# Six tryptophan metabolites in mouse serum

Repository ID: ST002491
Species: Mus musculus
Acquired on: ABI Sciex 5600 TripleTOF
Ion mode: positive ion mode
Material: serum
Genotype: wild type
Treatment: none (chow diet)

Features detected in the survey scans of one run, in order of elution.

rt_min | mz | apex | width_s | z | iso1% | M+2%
9.02 | 581.3498 | 6.7e2 | 18 | - | - | -
9.02 | 69.9931 | 7.1e1 | 21 | - | - | -
9.07 | 419.2622 | 2.0e2 | 13 | - | - | -
9.07 | 151.0738 | 1.5e2 | 8 | - | - | -
9.07 | 325.1619 | 1.2e2 | 31 | - | - | -
9.07 | 361.2337 | 9.0e1 | 13 | - | - | -
9.11 | 283.1148 | 9.9e2 | 13 | - | - | -
9.11 | 139.1103 | 4.5e2 | 10 | - | - | -
9.11 | 383.2128 | 2.5e2 | 10 | - | - | -
9.11 | 211.0947 | 2.0e2 | 16 | - | - | -
9.11 | 341.1940 | 1.8e2 | 16 | - | - | -
9.11 | 743.4405 | 1.3e2 | 13 | - | - | -
9.11 | 200.1642 | 8.2e1 | 10 | - | - | -
9.11 | 100.9552 | 5.2e1 | 10 | - | - | -
9.15 | 55.0083 | 2.1e2 | 101 | - | - | -
9.15 | 297.1301 | 2.1e2 | 8 | - | - | -
9.20 | 373.1829 | 1.5e2 | 47 | - | - | -
9.24 | 281.1355 | 1.2e3 | 13 | - | - | -
9.24 | 875.2312 | 7.7e2 | 10 | - | - | -
9.24 | 777.8723 | 7.6e2 | 10 | - | - | -
9.24 | 758.9731 | 6.9e2 | 13 | - | - | -
9.24 | 875.1001 | 6.7e2 | 16 | - | - | -
9.24 | 874.9747 | 6.6e2 | 16 | - | - | -
9.24 | 683.2726 | 5.4e2 | 13 | - | - | -
9.24 | 777.7584 | 5.2e2 | 10 | 3 | 113 | -
9.24 | 854.5913 | 4.8e2 | 8 | - | - | -
9.24 | 875.3557 | 4.0e2 | 16 | - | - | -
9.24 | 777.6446 | 3.9e2 | 10 | 3 | 156 | -
9.24 | 405.2253 | 3.2e2 | 13 | - | - | -
9.24 | 853.5839 | 3.2e2 | 16 | - | - | -
9.24 | 778.2050 | 3.0e2 | 10 | - | - | -
9.24 | 999.8284 | 2.7e2 | 8 | - | - | -
9.24 | 241.1428 | 2.7e2 | 16 | - | - | -
9.24 | 874.0965 | 2.5e2 | 16 | - | - | -
9.24 | 999.6853 | 2.3e2 | 13 | - | - | -
9.24 | 975.3885 | 2.0e2 | 13 | - | - | -
9.24 | 620.4231 | 1.7e2 | 18 | - | - | -
9.24 | 918.6255 | 1.7e2 | 13 | - | - | -
9.24 | 561.2683 | 1.5e2 | 21 | - | - | -
9.24 | 221.1519 | 1.1e2 | 13 | - | - | -
9.24 | 283.1880 | 1.1e2 | 21 | - | - | -
9.24 | 595.3267 | 9.4e1 | 18 | - | - | -
9.28 | 976.1051 | 1.3e3 | 10 | - | - | -
9.28 | 759.0827 | 1.3e3 | 13 | 3 | 100 | -
9.28 | 975.6756 | 1.1e3 | 10 | - | - | -
9.28 | 976.2475 | 1.0e3 | 13 | - | - | -
9.28 | 759.5288 | 9.8e2 | 13 | - | - | -
9.28 | 853.7166 | 9.3e2 | 13 | - | - | -
9.28 | 854.4670 | 7.8e2 | 13 | - | - | -
9.28 | 759.6394 | 7.2e2 | 10 | - | - | -
9.28 | 975.5312 | 7.2e2 | 13 | - | - | -
9.28 | 976.3888 | 6.4e2 | 10 | - | - | -
9.28 | 625.3749 | 5.4e2 | 16 | 1 | 50 | -
9.28 | 327.1412 | 5.3e2 | 10 | - | - | -
9.28 | 683.4753 | 5.2e2 | 13 | - | - | -
9.28 | 683.3731 | 5.0e2 | 13 | - | - | -
9.28 | 683.5731 | 3.7e2 | 13 | - | - | -
9.28 | 683.1745 | 3.6e2 | 13 | 2 | 109 | -
9.28 | 989.9521 | 3.5e2 | 10 | - | - | -
9.28 | 700.1800 | 3.4e2 | 16 | - | - | -
9.28 | 119.0850 | 3.2e2 | 16 | - | - | -
9.28 | 621.2497 | 2.7e2 | 16 | - | - | -
9.28 | 324.1825 | 2.4e2 | 13 | - | - | -
9.28 | 999.2509 | 2.4e2 | 8 | - | - | -
9.28 | 874.4812 | 2.4e2 | 16 | - | - | -
9.28 | 335.1236 | 2.2e2 | 31 | - | - | -
9.28 | 874.2248 | 2.2e2 | 13 | 2 | 129 | -
9.28 | 999.1177 | 1.9e2 | 16 | - | - | -
9.28 | 71.9290 | 1.6e2 | 132 | - | - | -
9.28 | 156.9647 | 1.3e2 | 28 | - | - | -
9.28 | 355.1745 | 1.2e2 | 21 | - | - | -
9.28 | 287.6116 | 1.0e2 | 21 | - | - | -
9.28 | 78.9986 | 1.0e2 | 21 | - | - | -
9.33 | 295.1519 | 4.3e2 | 16 | - | - | -
9.33 | 570.2113 | 3.3e2 | 16 | - | - | -
9.33 | 237.1102 | 3.3e2 | 21 | - | - | -
9.33 | 299.1404 | 2.7e2 | 13 | - | - | -
9.33 | 236.9371 | 2.6e2 | 21 | - | - | -
9.33 | 533.3251 | 2.6e2 | 16 | - | - | -
9.33 | 184.0571 | 1.9e2 | 52 | - | - | -
9.33 | 249.1841 | 1.6e2 | 16 | - | - | -
9.33 | 373.2201 | 1.6e2 | 23 | - | - | -
9.33 | 245.0770 | 1.3e2 | 23 | - | - | -
9.33 | 181.0852 | 1.1e2 | 18 | - | - | -
9.33 | 194.1188 | 1.0e2 | 52 | - | - | -
9.33 | 84.9594 | 7.1e1 | 39 | - | - | -
9.37 | 517.2979 | 9.2e2 | 26 | 1 | 53 | -
9.37 | 560.2609 | 6.0e2 | 18 | - | - | -
9.37 | 462.2666 | 4.8e2 | 34 | - | - | -
9.37 | 569.2085 | 3.7e2 | 21 | - | - | -
9.37 | 554.2453 | 3.1e2 | 10 | - | - | -
9.37 | 329.1937 | 2.0e2 | 23 | - | - | -
9.37 | 56.0114 | 1.8e2 | 117 | - | - | -
9.37 | 276.1027 | 1.6e2 | 26 | - | - | -
9.41 | 369.1876 | 4.0e2 | 10 | - | - | -
9.41 | 669.4012 | 3.6e2 | 18 | - | - | -
9.41 | 53.0133 | 1.5e2 | 163 | - | - | -
9.45 | 251.1256 | 7.3e2 | 10 | - | - | -
9.45 | 211.1313 | 3.7e2 | 16 | - | - | -
9.45 | 161.0960 | 2.6e2 | 13 | - | - | -
